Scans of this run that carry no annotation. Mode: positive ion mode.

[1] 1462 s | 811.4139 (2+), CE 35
MZ  Abund
666.087  119
680.153  500
681.043  83
722.747  129
736.620  999
737.571  173
788.129  221
793.306  68
794.158  54
1065.419  73
1164.545  149
1165.576  122
1221.661  63
1222.664  67

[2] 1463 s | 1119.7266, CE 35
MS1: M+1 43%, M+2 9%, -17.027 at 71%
MZ  Abund
602.217  716
683.348  432
763.501  397
795.486  126
828.398  96
957.301  261
1004.434  543
1076.495  334
1082.674  999
1083.307  275

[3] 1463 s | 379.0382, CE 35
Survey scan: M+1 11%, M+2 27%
MZ  Abund
309.998  317
310.978  999

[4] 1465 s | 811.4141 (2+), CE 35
MZ  Abund
665.823  100
666.489  121
680.165  724
681.037  121
722.702  194
736.295  622
737.027  999
788.219  283
793.789  105
1065.441  91
1066.499  99
1164.520  214
1165.593  169
1221.633  97

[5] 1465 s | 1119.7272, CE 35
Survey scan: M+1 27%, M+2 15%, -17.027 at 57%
MZ  Abund
341.250  999
617.302  164
916.707  164
955.202  794
1002.932  779
1062.562  618
1087.336  166
1101.557  644

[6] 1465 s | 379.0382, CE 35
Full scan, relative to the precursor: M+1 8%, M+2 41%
MZ  Abund
310.087  418
310.950  999

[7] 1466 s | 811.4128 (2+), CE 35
MZ  Abund
666.108  131
679.837  272
680.499  289
722.347  75
723.086  82
736.607  999
737.490  204
788.170  188
788.964  50
793.083  59
1065.590  69
1164.527  153
1165.598  109
1221.541  66

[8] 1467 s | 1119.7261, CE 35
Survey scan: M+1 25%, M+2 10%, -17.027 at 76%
MZ  Abund
320.281  277
654.593  385
821.890  999
877.429  523
978.363  239
990.104  264
1091.709  679
1101.743  934

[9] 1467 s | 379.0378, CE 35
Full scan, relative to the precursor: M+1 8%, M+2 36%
MZ  Abund
310.004  327
310.942  999

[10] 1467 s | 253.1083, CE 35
MZ  Abund
153.137  28
170.077  999
171.116  55
184.170  69
195.065  34
244.784  85

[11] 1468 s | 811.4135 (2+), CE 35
MZ  Abund
666.158  157
679.846  193
680.546  398
722.694  110
736.654  999
737.409  174
787.828  72
788.525  165
793.128  56
794.084  59
1065.449  59
1164.575  156
1165.599  124
1222.566  60

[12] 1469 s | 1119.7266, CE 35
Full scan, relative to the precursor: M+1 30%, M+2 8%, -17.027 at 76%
MZ  Abund
667.313  203
745.440  999
877.418  250
895.353  240
919.975  186
925.328  992
949.758  111
957.218  213
974.670  703
976.757  280
1000.536  427
1007.484  724
1091.941  214

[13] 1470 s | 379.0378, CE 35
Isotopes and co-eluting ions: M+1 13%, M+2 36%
MZ  Abund
310.013  336
310.984  999

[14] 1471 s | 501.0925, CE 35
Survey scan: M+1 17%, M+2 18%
MZ  Abund
242.984  74
372.034  999
426.080  43

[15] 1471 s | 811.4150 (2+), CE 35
MZ  Abund
666.130  115
680.107  464
680.862  83
722.652  120
727.667  44
736.595  999
737.497  197
788.166  190
793.586  73
801.677  53
1065.593  70
1164.521  139
1165.464  99
1221.626  62

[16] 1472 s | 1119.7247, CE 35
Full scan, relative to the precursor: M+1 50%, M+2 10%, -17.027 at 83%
MZ  Abund
589.597  288
608.976  226
697.241  538
895.393  179
908.827  166
925.207  94
945.534  135
957.279  420
978.948  514
1067.161  272
1087.101  999
1092.134  239

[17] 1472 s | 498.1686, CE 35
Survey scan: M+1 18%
MZ  Abund
142.170  42
143.160  23
169.172  24
186.130  20
201.174  77
207.183  53
219.160  772
259.306  38
292.191  61
302.249  21
335.970  999
368.835  133
380.979  108

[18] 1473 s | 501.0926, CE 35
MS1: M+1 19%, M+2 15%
MZ  Abund
242.984  73
297.142  24
372.077  999
426.073  46

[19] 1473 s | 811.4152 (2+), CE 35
MZ  Abund
665.866  61
666.470  62
680.146  454
680.958  82
722.378  57
723.126  89
736.607  999
737.457  215
787.885  86
788.675  141
793.166  67
1065.504  80
1164.566  165
1165.598  140

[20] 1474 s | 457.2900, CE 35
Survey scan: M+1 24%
MZ  Abund
203.153  43
245.193  48
309.803  86
341.246  613
366.926  47
395.348  53
403.222  89
415.183  54
416.154  40
421.247  423
421.997  76
439.172  999
440.098  150
440.997  48

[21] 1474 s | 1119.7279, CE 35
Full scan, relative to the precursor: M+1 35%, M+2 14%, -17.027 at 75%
MZ  Abund
606.966  715
833.039  934
865.031  575
925.165  999
925.834  207
935.869  306
956.542  362
988.129  384
1087.143  174
1091.632  307
1102.394  287

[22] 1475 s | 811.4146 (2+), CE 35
MZ  Abund
666.193  203
680.151  778
681.103  139
722.658  203
736.326  760
736.994  999
788.138  361
793.579  154
801.706  86
1065.469  90
1066.492  89
1164.520  248
1165.529  175
1221.577  84

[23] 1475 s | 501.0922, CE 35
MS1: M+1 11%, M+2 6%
MZ  Abund
243.085  69
372.096  999
426.057  46

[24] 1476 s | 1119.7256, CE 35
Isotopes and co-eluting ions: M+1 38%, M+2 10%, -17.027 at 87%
MZ  Abund
529.570  173
662.159  268
676.105  247
732.424  313
744.122  221
837.437  175
914.597  267
920.726  338
925.234  999
957.719  311
1008.486  185
1055.496  293
1060.530  363
1081.296  221

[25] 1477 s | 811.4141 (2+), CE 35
MZ  Abund
666.198  120
679.865  203
680.484  315
722.594  105
736.657  999
737.503  136
787.998  84
788.608  83
793.929  61
801.719  53
1065.573  68
1164.576  123
1165.537  96
1221.616  55

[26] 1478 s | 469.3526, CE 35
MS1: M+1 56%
MZ  Abund
293.164  267
296.198  171
304.145  367
341.302  190
370.920  174
382.086  182
385.238  450
416.452  180
427.096  270
442.854  332
450.781  620
452.078  999
453.378  251
457.046  157

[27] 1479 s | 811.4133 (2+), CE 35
MZ  Abund
665.764  87
666.534  148
679.734  263
680.468  546
722.760  200
736.362  489
737.013  999
787.990  132
788.683  254
793.488  158
1164.530  194
1165.540  218
1221.587  98
1222.512  91

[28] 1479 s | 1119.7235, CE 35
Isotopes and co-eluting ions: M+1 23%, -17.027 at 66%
MZ  Abund
538.443  818
736.529  868
826.962  823
895.353  512
898.306  736
918.269  315
939.362  999
957.084  435
972.991  344
1008.748  292
1075.894  311
1083.550  398
1091.614  398
1101.354  731

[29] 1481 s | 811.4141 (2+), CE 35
MZ  Abund
666.135  114
679.808  164
680.452  395
722.706  124
736.684  999
737.464  310
788.259  204
793.549  91
1065.393  56
1066.552  55
1164.550  132
1165.544  146
1166.570  58
1222.622  60

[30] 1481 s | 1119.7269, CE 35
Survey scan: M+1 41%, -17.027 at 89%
MZ  Abund
607.632  173
719.567  494
795.491  112
810.596  397
957.303  999
1023.319  308
1089.784  247
1101.802  618

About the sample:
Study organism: Brassica oleracea var. capitata
Mass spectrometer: LTQ-FT (Thermo Fisher Scientific)
Sample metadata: organism: Brassica oleracea var. capitata; cultivar: Kinkei201gou; tissue: leaf
Study: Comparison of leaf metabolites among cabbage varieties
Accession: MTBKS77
